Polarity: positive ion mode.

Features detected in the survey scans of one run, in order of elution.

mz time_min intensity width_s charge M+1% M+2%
535.512 15.58 2.0e1 9 - - -
569.583 15.58 1.7e1 4 - - -
716.694 15.58 1.6e1 3 - - -
113.522 15.58 1.6e1 4 - - -
217.106 15.58 1.0e1 8 - - -
590.568 15.59 5.0e1 14 - - -
608.616 15.59 4.8e1 11 - - -
618.604 15.59 4.6e1 15 - - -
604.581 15.59 4.4e1 5 - - -
574.536 15.59 3.6e1 9 - - -
662.665 15.59 3.6e1 22 - - -
586.546 15.59 2.4e1 5 - - -
371.285 15.59 1.5e1 3 - - -
513.519 15.59 1.3e1 3 - - -
622.627 15.60 5.1e1 10 - - -
633.616 15.60 2.6e1 7 - - -
647.629 15.60 2.4e1 4 - - -
577.552 15.60 2.4e1 8 - - -
492.454 15.60 1.6e1 4 - - -
573.513 15.60 1.5e1 6 - - -
599.424 15.60 1.5e1 2 - - -
136.026 15.60 1.2e1 9 - - -
407.330 15.61 4.5e1 4 - - -
603.578 15.61 2.9e1 6 - - -
484.403 15.61 2.9e1 6 - - -
674.669 15.61 2.8e1 12 - - -
635.641 15.61 2.6e1 5 - - -
532.500 15.61 2.5e1 7 - - -
715.682 15.61 1.2e1 4 - - -
590.576 15.62 4.6e1 4 - - -
138.982 15.62 2.6e1 10 - - -
693.725 15.62 1.6e1 5 - - -
413.272 15.62 1.4e1 3 - - -
471.373 15.62 1.3e1 4 - - -
182.971 15.63 4.4e1 7 - - -
656.606 15.63 2.6e1 4 - - -
637.645 15.63 2.3e1 10 - - -
927.246 15.63 2.1e1 3 - - -
429.405 15.63 2.0e1 4 - - -
509.485 15.63 2.0e1 5 - - -
313.909 15.63 1.3e1 5 - - -
380.330 15.63 1.2e1 6 - - -
335.290 15.63 1.1e1 3 - - -
604.589 15.64 4.8e1 4 - - -
534.508 15.64 4.4e1 28 - - -
567.576 15.64 3.4e1 10 - - -
546.507 15.64 2.8e1 9 - - -
670.644 15.64 2.4e1 7 - - -
244.895 15.64 1.4e1 7 - - -
102.132 15.64 1.4e1 4 - - -
158.970 15.64 1.0e1 5 - - -
638.655 15.64 3.6e1 10 - - -
556.587 15.64 2.3e1 7 - - -
700.670 15.64 2.2e1 5 - - -
514.538 15.64 2.1e1 9 - - -
443.335 15.64 2.0e1 4 - - -
480.450 15.64 1.9e1 9 - - -
542.573 15.64 1.8e1 4 - - -
712.683 15.64 1.6e1 7 - - -
663.479 15.64 1.3e1 5 - - -
554.571 15.65 4.9e1 22 - - -
664.672 15.65 4.0e1 22 - - -
498.500 15.65 3.4e1 4 - - -
586.534 15.65 2.9e1 13 - - -
617.592 15.65 2.5e1 6 - - -
668.624 15.65 2.4e1 4 - - -
696.648 15.65 1.9e1 4 - - -
703.709 15.65 1.4e1 4 - - -
660.647 15.66 4.1e1 19 - - -
186.986 15.66 3.9e1 8 - - -
758.573 15.66 3.0e1 3 - - -
641.578 15.66 1.7e1 3 - - -
100.964 15.66 1.4e1 5 - - -
536.518 15.67 5.4e1 4 1 45 -
484.418 15.67 3.0e1 3 - - -
525.524 15.67 2.4e1 5 - - -
595.611 15.67 2.4e1 4 - - -
690.700 15.67 2.3e1 6 - - -
511.502 15.67 2.0e1 3 - - -
702.706 15.67 1.8e1 4 - - -
601.554 15.67 1.7e1 3 - - -
728.731 15.67 1.2e1 2 - - -
697.629 15.67 1.1e1 5 - - -
590.566 15.68 5.3e1 7 - - -
524.528 15.68 4.4e1 3 - - -
591.562 15.68 3.6e1 4 - - -
470.475 15.68 1.7e1 12 - - -
729.706 15.68 1.3e1 5 - - -
727.690 15.68 1.1e1 6 - - -
533.379 15.68 9.1e0 4 - - -
593.588 15.69 3.5e1 7 - - -
614.559 15.69 3.2e1 7 - - -
676.669 15.69 3.1e1 9 - - -
284.918 15.69 3.0e1 8 - - -
182.193 15.69 2.6e1 11 - - -
651.673 15.69 2.5e1 7 - - -
603.568 15.69 2.4e1 3 - - -
408.340 15.69 2.0e1 5 - - -
555.565 15.69 2.0e1 3 - - -
689.690 15.69 1.7e1 6 - - -
